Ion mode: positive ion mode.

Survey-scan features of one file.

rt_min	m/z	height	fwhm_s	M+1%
9.05	236.948	8.1e0	10	-
9.05	607.017	5.1e0	7	-
9.06	241.898	1.3e1	8	-
9.06	222.557	1.1e1	7	-
9.06	127.045	1.1e1	11	-
9.08	415.155	2.2e1	8	-
9.08	102.098	1.7e1	15	-
9.08	182.976	1.6e1	9	-
9.08	237.020	1.3e1	11	-
9.08	109.973	1.3e1	17	-
9.10	111.973	1.3e1	6	-
9.10	406.244	5.1e0	7	-
9.11	197.002	5.1e0	6	-
9.13	130.977	1.6e1	9	-
9.13	111.527	1.5e1	8	-
9.13	183.935	1.3e1	17	-
9.13	189.936	1.1e1	13	-
9.17	172.983	2.1e1	11	-
9.17	142.997	1.8e1	16	-
9.17	171.155	5.1e0	11	-
9.18	385.180	2.0e1	7	-
9.18	182.972	1.9e1	8	-
9.18	126.975	1.6e1	13	-
9.18	149.938	9.1e0	14	-
9.18	196.001	6.1e0	8	-
9.18	102.017	5.1e0	8	-
9.20	195.009	1.2e1	5	-
9.20	118.968	1.0e1	15	-
9.20	509.076	8.1e0	10	-
9.20	481.097	7.3e0	5	-
9.22	471.267	2.0e1	14	-
9.22	181.938	1.7e1	12	-
9.22	321.055	1.6e1	16	-
9.22	875.320	1.4e1	5	-
9.22	195.003	1.3e1	9	-
9.22	488.134	1.2e1	7	-
9.22	221.058	8.4e0	7	-
9.23	829.315	1.7e1	6	-
9.23	295.090	1.7e1	11	24
9.23	415.659	1.4e1	7	-
9.23	156.975	1.2e1	13	-
9.23	153.131	1.1e1	6	-
9.23	293.036	1.0e1	5	-
9.25	425.153	2.1e1	15	-
9.25	589.055	1.9e1	12	-
9.25	111.523	8.1e0	6	-
9.27	112.025	1.5e1	10	-
9.28	185.937	1.9e1	9	-
9.28	158.010	1.1e1	14	-
9.28	202.436	6.1e0	8	-
9.30	108.971	1.7e1	10	-
9.30	124.964	1.4e1	53	-
9.32	159.977	1.3e1	7	-
9.32	128.040	1.1e1	6	-
9.32	295.901	8.1e0	11	-
9.35	106.914	1.2e1	5	-
9.35	281.072	1.2e1	7	-
9.37	130.972	1.9e1	15	-
9.37	291.908	1.2e1	6	-
9.37	133.942	9.1e0	6	-
9.39	142.998	2.2e1	8	-
9.39	112.962	2.2e1	16	-
9.39	241.894	1.9e1	15	-
9.39	258.900	1.1e1	7	-
9.39	174.967	9.1e0	5	-
9.39	161.975	8.1e0	9	-
9.40	177.063	7.1e0	12	-
9.42	108.967	1.5e1	5	-
9.44	102.513	1.5e1	17	-
9.44	313.918	1.1e1	10	-
9.45	185.937	1.6e1	5	-
9.45	153.135	9.1e0	7	-
9.45	101.101	6.1e0	8	-
9.47	111.525	1.3e1	7	-
9.47	267.911	1.2e1	7	-
9.49	102.013	1.0e1	26	-
9.49	128.038	9.1e0	8	-
9.51	181.938	1.9e1	12	-
9.51	149.941	1.5e1	18	-
9.51	155.007	1.0e1	11	-
9.51	100.065	7.2e0	5	-
9.52	108.969	1.5e1	23	-
9.54	189.936	1.3e1	9	-
9.54	291.898	1.3e1	11	-
9.54	103.968	7.1e0	4	-
9.56	178.998	2.1e1	11	-
9.56	106.912	8.1e0	9	-
9.56	188.989	5.1e0	10	-
9.59	158.013	1.5e1	17	-
9.59	108.965	1.2e1	9	-
9.59	100.651	5.1e0	8	-
9.59	100.234	4.1e0	8	-
9.66	128.038	8.1e0	11	-
9.66	111.971	7.1e0	4	-
9.66	137.468	3.0e0	8	-
9.68	185.998	1.2e1	15	-
9.68	100.747	6.1e0	9	-
9.69	149.995	5.1e0	14	-
9.71	184.934	1.9e1	20	-
9.71	252.872	1.1e1	7	-
9.73	241.897	1.8e1	12	-
9.73	181.936	1.4e1	6	-
9.73	391.302	1.2e1	29	-
9.73	100.333	4.1e0	6	-
9.74	153.964	1.3e1	12	-
9.74	109.972	1.2e1	28	-
9.74	118.964	1.2e1	7	-
9.74	106.914	1.0e1	7	-
9.76	208.946	5.1e0	9	-
9.78	149.030	7.1e0	10	-
9.79	130.971	1.8e1	14	-
9.79	101.077	1.0e1	14	-
9.79	209.203	1.0e1	6	-
9.79	100.927	4.1e0	7	-
9.81	179.076	8.1e0	6	-
9.81	100.326	4.1e0	8	-
9.83	142.992	2.3e1	15	-
9.83	103.967	9.2e0	24	-
9.85	184.937	1.6e1	11	-
9.86	182.972	2.3e1	20	-
9.86	108.522	1.2e1	21	-
9.86	267.913	1.1e1	7	-
9.86	300.878	1.0e1	10	-
9.86	135.938	6.1e0	8	-
9.88	190.938	5.1e0	6	-
9.90	109.977	1.1e1	16	-
9.90	176.967	9.1e0	5	-
9.90	111.978	6.9e0	16	-
9.90	246.889	5.0e0	6	-
9.91	135.123	7.1e0	9	-
9.93	293.892	1.0e1	16	-
9.95	248.877	7.1e0	7	-
9.96	128.958	1.8e1	12	-
9.96	159.975	1.1e1	9	-
9.96	165.997	4.1e0	8	-
9.96	227.047	4.1e0	11	-
9.98	236.943	7.7e0	6	-
9.98	102.019	5.1e0	5	-
10.00	154.977	2.3e1	14	-
10.00	100.354	4.1e0	5	-
10.02	281.067	1.2e1	11	-
10.02	111.124	1.0e1	10	-
10.02	313.914	1.0e1	11	-
10.02	244.904	8.1e0	15	-
10.02	202.436	4.1e0	10	-
10.03	187.936	2.3e1	10	-
10.03	155.978	9.1e0	7	-
10.03	391.822	3.0e0	14	-
10.05	155.012	8.1e0	12	-
10.05	103.971	6.1e0	11	-
10.05	223.077	5.1e0	11	-
10.07	126.971	1.0e1	26	-
10.07	129.131	7.1e0	7	-
10.07	350.269	6.1e0	5	-
10.08	119.963	1.4e1	9	-
10.08	183.934	1.0e1	7	-
10.08	187.995	7.1e0	6	-
10.10	143.001	1.4e1	10	-
10.10	108.525	1.0e1	8	-
10.10	100.100	3.8e0	9	-
10.12	179.000	2.1e1	9	-
10.12	108.520	1.4e1	21	-
10.13	135.981	1.9e1	10	-
10.15	112.967	1.9e1	7	-
10.15	103.971	6.1e0	11	-
10.15	149.998	4.1e0	7	-
10.17	117.938	8.4e0	6	-
10.19	182.970	2.1e1	14	-
10.19	184.935	1.9e1	12	-
10.19	147.949	1.4e1	11	-
10.19	267.909	1.4e1	16	-
10.19	161.976	8.1e0	14	-
10.19	102.095	8.1e0	7	-
10.20	185.997	1.1e1	8	-
10.22	158.010	1.4e1	11	-
10.22	333.301	1.0e1	6	-
10.22	124.962	9.1e0	10	-
10.22	127.971	5.1e0	12	-
10.24	128.960	1.6e1	7	-
10.24	100.962	1.5e1	7	-
10.24	107.091	1.0e1	19	-
10.24	159.969	8.1e0	10	-
10.24	368.181	7.1e0	9	-
10.24	293.225	5.1e0	8	-
10.25	113.019	1.5e1	3	-
10.25	146.966	9.1e0	8	-
10.25	106.916	5.1e0	10	-
10.27	162.998	2.0e1	13	-
10.27	353.227	7.1e0	10	-
10.27	133.939	6.4e0	27	-
10.27	197.163	6.1e0	8	-
10.27	155.977	6.1e0	10	-
10.27	215.900	5.1e0	12	-
10.27	100.139	3.0e0	11	-
10.29	149.142	2.2e1	11	-
10.29	163.001	2.2e1	11	-
10.29	121.107	2.1e1	18	-
10.29	306.906	1.0e1	11	-
10.29	223.069	6.4e0	7	-
10.29	171.161	6.1e0	12	-
10.29	338.252	5.1e0	9	-
10.30	185.991	1.3e1	9	-
10.30	108.910	8.1e0	9	-
10.32	350.263	6.1e0	9	-
10.34	381.283	1.6e1	7	-
10.34	119.967	1.3e1	9	-
10.34	107.094	1.2e1	7	-
10.36	189.933	9.1e0	5	-
10.36	171.151	7.1e0	11	-
10.36	215.900	5.1e0	12	-
10.37	108.966	1.2e1	4	-
10.37	111.530	7.1e0	7	-
10.37	179.073	4.1e0	13	-
10.39	154.975	1.9e1	20	-
10.39	130.975	1.4e1	12	-
10.39	109.522	7.1e0	29	-
10.39	100.144	6.1e0	7	-
10.41	181.933	1.9e1	14	-
10.41	128.956	1.5e1	6	-
10.41	192.199	8.1e0	6	-
10.41	118.966	5.7e0	6	-
10.42	241.897	2.3e1	50	-
10.42	128.039	1.0e1	11	-
10.42	300.871	8.1e0	10	-
10.44	149.032	7.1e0	15	-
10.46	100.964	2.2e1	8	-
10.46	149.940	1.5e1	9	-
10.46	128.960	1.2e1	7	-
10.46	103.970	1.0e1	6	-
10.46	250.878	9.1e0	12	-
10.46	102.015	7.6e0	22	-
10.47	245.894	1.9e1	10	-
10.47	184.932	1.3e1	11	-
10.47	159.974	1.1e1	11	-
10.47	185.996	9.1e0	7	-
10.47	516.278	4.1e0	6	-
10.49	283.874	6.1e0	8	-
10.51	354.302	2.2e1	14	-
10.51	158.013	1.0e1	10	-
10.54	147.941	1.7e1	5	-
10.54	108.969	1.4e1	11	-
10.54	118.970	1.1e1	16	-
10.54	213.159	7.1e0	10	-
10.54	368.316	7.1e0	7	-
10.54	298.089	5.1e0	9	-
10.56	153.968	1.5e1	12	-
10.56	293.893	1.4e1	16	-
10.56	108.520	1.3e1	7	-
10.56	260.897	8.1e0	13	-
10.58	100.967	2.0e1	7	-
10.58	189.934	1.3e1	8	-
10.58	179.004	1.2e1	4	-
10.58	153.133	8.1e0	11	-
10.58	121.966	6.1e0	18	-
10.58	171.155	6.1e0	11	-
10.58	108.912	4.1e0	9	-
10.59	244.902	9.1e0	6	-
10.59	112.521	8.3e0	6	-
10.61	111.524	1.5e1	11	-
10.61	128.962	1.1e1	15	-
10.63	135.980	2.2e1	28	-
10.63	126.970	9.1e0	31	-
10.63	109.978	8.5e0	12	-
10.63	282.066	7.1e0	6	-
10.64	124.964	1.3e1	12	-
10.68	202.429	7.1e0	11	-
10.68	283.869	5.1e0	9	-
10.70	147.958	1.4e1	10	-
10.70	113.019	9.1e0	12	-
10.71	153.966	1.1e1	7	-
10.73	295.900	7.1e0	6	-
10.73	109.974	6.8e0	6	-
10.73	161.978	5.1e0	6	-
10.76	135.936	7.1e0	10	-
10.76	102.013	6.7e0	22	-
10.78	100.966	1.9e1	9	-
10.78	185.932	1.6e1	17	-
10.78	130.973	1.5e1	20	-
10.78	110.982	1.0e1	10	-
10.78	102.101	5.1e0	7	-
10.80	146.968	4.1e0	5	-
10.81	297.099	2.1e1	14	-
10.81	181.935	1.3e1	6	-
10.81	189.935	9.1e0	8	-
10.81	298.097	7.1e0	9	-
10.81	287.865	6.1e0	16	-
10.83	306.910	9.1e0	6	-
10.83	211.439	5.1e0	8	-
10.85	128.957	1.7e1	13	-
10.85	111.974	8.1e0	10	-
10.87	185.993	9.9e0	10	-
10.87	313.919	9.1e0	12	-
10.88	184.935	2.2e1	29	-
10.88	245.892	2.0e1	40	-
10.88	135.976	1.8e1	10	-
10.88	101.078	1.2e1	8	-
10.88	108.522	1.0e1	19	-
10.88	223.077	8.5e0	6	-
10.90	154.974	2.1e1	28	-
10.90	149.940	1.5e1	10	-
10.90	265.909	1.0e1	9	-
10.92	272.901	6.1e0	8	-
10.93	183.935	9.6e0	20	-
10.93	155.976	8.1e0	4	-
10.95	284.922	8.6e0	5	-
10.95	211.441	6.1e0	7	-
10.97	111.525	2.2e1	11	-
10.97	181.937	1.4e1	5	-
10.97	103.966	1.2e1	6	-
10.97	119.969	1.1e1	5	-
10.97	391.297	8.1e0	8	-
10.97	128.038	7.1e0	7	-
10.97	400.793	5.1e0	9	-
10.99	153.133	9.1e0	14	-
11.00	135.979	1.5e1	19	-
11.00	102.514	1.1e1	10	-
11.00	118.966	8.6e0	5	-
11.00	215.900	5.1e0	11	-
11.02	142.998	2.3e1	15	-
11.02	133.935	7.1e0	13	-
11.02	268.911	6.1e0	10	-
11.02	255.874	5.1e0	17	-
11.04	182.969	2.3e1	17	-
11.04	146.961	8.1e0	6	-
11.05	223.994	8.1e0	7	-
11.05	109.520	5.8e0	13	-
11.05	108.912	5.1e0	9	-
11.09	118.963	7.1e0	6	-
11.09	185.999	6.1e0	10	-
11.09	128.041	6.1e0	14	-
11.10	100.963	2.1e1	16	-
11.10	181.932	1.5e1	7	-
11.12	153.969	1.4e1	10	-
11.12	211.438	5.1e0	14	-
11.14	184.933	1.5e1	8	-
11.14	158.016	8.1e0	11	-
11.14	102.967	8.1e0	7	-
11.14	100.481	7.1e0	5	-
11.16	211.944	4.1e0	5	-
11.17	185.933	1.6e1	8	-
11.17	102.511	1.6e1	36	-
11.17	125.975	1.6e1	13	-
11.17	245.895	1.5e1	5	-
11.17	100.171	5.1e0	7	-
11.19	118.967	9.1e0	14	-
11.21	178.995	1.1e1	6	-
11.22	113.021	1.9e1	4	-
11.22	112.522	1.3e1	4	-
11.22	250.875	1.2e1	13	-
11.22	223.998	9.1e0	8	-
11.26	103.969	1.1e1	10	-
11.29	154.977	1.8e1	18	-
11.29	297.097	1.3e1	9	-
11.29	141.999	1.2e1	6	-
11.29	100.163	4.9e0	16	-
11.33	119.964	1.7e1	9	-
11.34	181.938	1.2e1	16	-
11.34	124.963	9.1e0	15	-
11.36	109.516	1.2e1	11	-
11.36	111.979	6.1e0	8	-
11.38	185.936	1.4e1	11	-
11.38	258.898	1.3e1	8	-
11.39	114.971	2.2e1	3	-
11.39	158.010	1.0e1	6	-
11.39	108.524	9.1e0	7	-
11.39	130.969	7.9e0	10	-
11.39	108.913	6.1e0	7	-
11.39	274.899	4.1e0	8	-
11.41	187.935	2.3e1	24	-
11.41	101.075	1.7e1	7	-
11.41	224.005	9.1e0	7	-
11.43	140.956	1.9e1	9	-
11.43	109.977	1.0e1	6	-
11.43	128.038	7.1e0	6	-
11.44	183.931	1.2e1	9	-
11.44	100.340	1.0e1	7	-
11.44	153.132	9.6e0	9	-
11.44	113.023	7.1e0	9	-
11.44	112.523	5.1e0	10	-
11.46	244.898	1.1e1	8	-
11.46	102.014	5.1e0	16	-
11.48	297.094	1.4e1	11	-
11.48	313.920	9.1e0	6	-
11.48	135.936	6.1e0	15	-
11.48	146.963	4.1e0	5	-
11.50	155.980	8.1e0	7	-
11.51	101.078	1.4e1	15	-
11.51	124.968	9.1e0	11	-
11.51	101.104	5.2e0	10	-
11.55	366.333	4.1e0	8	-
11.56	153.967	1.5e1	13	-
11.56	126.974	7.1e0	6	-
11.58	185.932	1.4e1	21	-
11.58	102.515	1.0e1	14	-
11.58	313.927	9.1e0	9	-
11.60	184.929	1.3e1	13	-
11.60	181.935	1.1e1	11	-
11.60	133.943	6.4e0	11	-
11.61	142.999	1.8e1	12	-
11.65	293.901	1.2e1	11	-
